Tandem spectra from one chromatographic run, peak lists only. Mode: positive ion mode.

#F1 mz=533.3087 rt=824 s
99.0437 6
123.0418 5
133.0860 11
177.1134 6
288.9102 8
304.9021 6
317.9117 6
322.9163 8
347.9226 23
415.8599 16
431.8521 9
473.8788 8
474.8719 100
492.8831 18

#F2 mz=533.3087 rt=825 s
343.2363 7
403.3201 20
415.8094 15
433.3219 6
445.2250 11
472.6782 6
475.2198 27
492.9916 7
497.5068 9
498.3413 9
514.7029 11
515.4485 100
516.3892 35
524.8985 53

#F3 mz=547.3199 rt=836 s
417.2952 37
459.3983 18
470.3188 11
485.3214 12
487.1932 31
489.2062 24
501.3213 11
503.4326 10
511.4574 14
512.3914 13
528.7349 38
529.4095 100
530.2655 82
538.8015 17

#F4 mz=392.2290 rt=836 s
97.0644 7
99.0449 8
108.0957 5
110.0865 6
149.0236 100
150.0268 45
157.0849 6
167.0332 13
218.0515 6
294.1249 6
349.3723 6
364.2915 7
386.8380 6

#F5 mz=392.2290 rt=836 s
113.0882 54
114.1469 28
115.0939 14
149.0428 94
150.0732 60
157.1833 17
167.1359 29
262.0595 18
279.1360 63
280.1409 100
356.2488 19
357.2607 17
373.7443 15
375.2462 67

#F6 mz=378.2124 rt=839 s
99.0701 63
101.1234 26
111.1149 24
113.1156 39
115.0520 31
137.1459 17
141.1492 22
157.1332 49
248.2054 35
317.6730 23
318.3145 21
343.1997 20
360.3054 100
361.2871 88

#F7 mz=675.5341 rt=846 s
184.0736 100
185.0772 28
186.0779 15

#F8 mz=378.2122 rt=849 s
97.0318 41
99.0868 49
101.0332 20
111.0622 32
112.9949 29
115.0504 59
123.1389 29
141.0947 46
157.0718 29
248.1390 44
332.2276 26
343.1437 18
360.2940 100
361.1885 98

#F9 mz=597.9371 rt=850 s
123.0413 56
133.0867 23
181.0834 41
195.1006 36
209.0771 25
216.1577 18
223.0946 23
237.1093 39
253.1077 19
267.1212 34
317.1790 100
319.1934 36
339.1743 21
469.8451 18

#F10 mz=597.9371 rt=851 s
309.2055 13
327.2856 24
353.1840 12
467.3145 22
509.3248 27
523.4597 13
537.2946 23
537.9844 51
540.3442 14
563.4446 17
579.4521 36
580.4075 50
581.4891 100
588.5870 17

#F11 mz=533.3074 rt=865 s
113.0593 3
133.0863 4
288.9103 9
300.9097 6
304.9044 9
317.9114 7
322.9139 8
347.9225 16
415.8603 20
431.8534 8
433.8664 4
473.8792 5
474.8722 100
492.8821 18

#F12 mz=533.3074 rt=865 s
343.0956 14
403.2173 21
415.6938 38
445.2295 23
472.6900 13
473.6644 66
474.9570 62
489.2668 14
492.8217 23
497.3080 15
498.3382 15
515.4397 100
516.3162 36
524.9009 62

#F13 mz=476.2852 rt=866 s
97.0643 3
109.1004 3
133.0861 5
261.9064 5
302.9087 10
304.9059 4
320.9197 13
322.9138 6
358.8436 35
359.8490 4
360.8401 7
417.8585 100
418.8599 17
419.8534 16

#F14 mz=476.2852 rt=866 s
347.2783 8
359.0474 6
363.2326 11
377.2582 7
389.3617 9
415.2270 6
417.1979 16
419.4221 20
431.4112 8
441.2682 11
442.2856 6
458.4765 19
459.3729 100
460.2812 63

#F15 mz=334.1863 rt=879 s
109.1299 18
115.1343 33
123.1527 16
149.1659 18
157.1325 24
167.1108 29
169.1573 16
171.1838 55
215.2248 22
257.2040 19
274.1405 33
299.2540 24
316.2128 90
317.2563 100

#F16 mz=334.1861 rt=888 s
97.1350 26
99.0960 16
101.1108 25
109.1394 15
113.1270 16
115.0736 16
157.0805 18
167.1551 18
169.1222 21
171.1433 19
215.1915 14
274.2503 20
316.2570 73
317.1778 100

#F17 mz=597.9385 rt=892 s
339.1168 15
353.2678 13
395.2210 13
467.2234 14
468.2122 13
509.2912 18
537.7738 92
539.2420 17
540.2817 13
563.4009 16
579.4047 30
580.4501 41
581.3954 100
589.3965 11

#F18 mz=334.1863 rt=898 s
97.1298 33
99.1264 23
101.1356 36
109.0773 25
113.1433 35
123.1100 19
149.1302 29
169.2037 20
171.1230 44
187.1737 23
274.2655 21
299.3004 21
316.2445 84
317.2079 100

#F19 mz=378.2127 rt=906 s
97.0914 34
99.0359 58
101.0630 14
111.1095 21
113.1195 31
115.0886 23
141.1802 23
155.1391 15
157.0257 34
248.2540 20
318.2875 19
343.2022 12
360.2871 100
361.1642 83

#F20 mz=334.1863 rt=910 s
99.1078 23
101.0332 20
109.1441 11
113.1025 22
115.1416 24
149.0626 11
157.0389 14
167.1266 10
169.1728 16
171.0502 25
215.2396 11
274.2618 11
316.2432 74
317.1914 100

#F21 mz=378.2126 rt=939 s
97.1080 29
99.0837 45
113.1390 32
115.0446 39
123.0773 30
141.1260 20
142.1881 15
157.1171 63
248.2432 43
318.1552 28
360.2155 100
361.2133 79
369.2577 41
369.9303 24

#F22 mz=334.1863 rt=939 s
97.0763 35
111.1499 11
113.1246 28
131.1241 12
149.1587 26
157.0724 33
167.1451 13
169.1552 29
171.1978 17
215.1681 18
274.2786 16
299.2127 19
316.2708 100
317.1685 97

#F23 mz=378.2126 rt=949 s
97.0736 36
99.0374 66
101.0893 29
111.0923 29
113.1393 45
115.1269 39
123.0413 48
141.1175 31
157.0962 57
231.2325 20
248.1626 21
318.2171 23
360.2187 85
361.1008 100

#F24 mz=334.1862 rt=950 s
97.1336 37
113.0873 16
124.9987 9
149.1579 20
157.1648 19
167.0781 21
169.1917 29
171.0826 22
203.9195 26
215.1646 34
274.3379 22
299.2561 13
316.2558 68
317.2562 100

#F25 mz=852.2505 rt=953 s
282.9668 8
355.1629 16
356.0745 8
357.1502 11
371.0886 8
372.1508 5
373.1085 5
431.1118 5
445.1553 8
447.2222 7
505.0992 7
792.4977 6
816.1283 15
817.2165 100

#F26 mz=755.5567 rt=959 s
124.9999 3
184.0735 100
185.0771 11
570.5474 18

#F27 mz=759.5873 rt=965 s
115.9026 5
149.0435 9
184.0733 100
185.0758 13
195.0992 7
281.0510 7
345.9932 6
444.2215 10
492.4829 8
640.4485 11
670.4256 7
700.4656 8
709.1221 5
752.1016 6

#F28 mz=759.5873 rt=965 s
184.0682 29
429.2073 35
502.4683 42
503.3724 41
504.2827 40
618.8235 58
619.7041 56
629.4930 37
699.6299 43
700.5969 100
701.6673 71
729.8670 56
741.7535 85
742.7361 54

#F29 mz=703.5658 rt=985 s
184.0865 100
185.0812 27
186.0658 10
684.5683 5
685.6475 11

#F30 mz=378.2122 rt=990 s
97.0772 44
99.0929 84
101.1068 30
111.1117 34
113.1411 26
115.0623 45
125.1640 19
141.1440 22
157.1842 45
248.2507 36
336.1794 17
343.3826 29
360.2240 100
361.2635 65

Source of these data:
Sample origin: Homo sapiens
Acquired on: LTQ Velos ETD
Clinical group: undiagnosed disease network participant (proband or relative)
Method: LC-MS/MS lipidomics positive mode
Material: blood plasma
Dataset: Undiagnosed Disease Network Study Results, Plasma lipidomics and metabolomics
